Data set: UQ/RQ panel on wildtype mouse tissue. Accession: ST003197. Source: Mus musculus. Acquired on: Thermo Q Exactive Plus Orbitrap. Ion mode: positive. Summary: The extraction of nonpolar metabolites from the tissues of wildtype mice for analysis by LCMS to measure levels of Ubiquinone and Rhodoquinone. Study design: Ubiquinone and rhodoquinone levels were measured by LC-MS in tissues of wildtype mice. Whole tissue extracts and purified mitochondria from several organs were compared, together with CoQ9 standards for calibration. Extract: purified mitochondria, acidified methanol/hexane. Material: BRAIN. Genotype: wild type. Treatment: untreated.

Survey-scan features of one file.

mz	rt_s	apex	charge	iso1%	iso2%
638.663	304	1.8e5	1	46	-
613.614	304	1.6e5	-	-	-
972.771	304	1.6e5	1	70	39
727.576	304	1.6e5	1	63	-
756.641	304	1.6e5	1	54	-
888.714	304	1.3e5	1	57	-
784.674	305	2.0e5	1	64	-
841.660	305	1.2e5	-	-	-
810.690	306	4.3e5	1	54	-
836.707	306	2.9e5	1	58	-
815.638	306	1.6e5	1	58	26
622.615	307	8.6e5	1	44	11
604.606	307	6.3e5	1	46	-
828.672	307	1.4e5	1	65	-
796.662	309	1.9e5	1	62	-
770.652	309	6.6e5	1	49	16
775.605	309	3.1e5	1	51	16
867.678	312	1.2e5	1	70	-
662.647	313	1.6e5	1	42	21
825.664	315	1.2e5	-	-	-
636.631	317	5.0e5	1	50	-
618.620	317	3.6e5	1	48	19
944.742	318	1.9e5	1	64	33
615.579	320	1.0e6	1	44	10
812.702	320	5.5e5	1	57	27
838.717	320	3.6e5	1	55	30
638.658	320	3.2e5	1	45	8
817.656	320	2.4e5	1	56	-
843.671	320	1.8e5	1	56	-
786.694	320	4.8e5	1	52	13
791.643	320	2.3e5	-	-	-
938.288	323	2.2e5	1	89	76
798.684	325	1.9e5	1	60	-
684.204	326	1.7e6	1	68	52
634.649	326	2.6e5	1	45	-
952.819	327	1.4e5	1	72	-
793.612	328	4.4e5	-	-	-
794.617	328	4.3e5	1	48	-
892.754	328	1.5e5	1	60	26
650.646	328	5.1e5	1	49	14
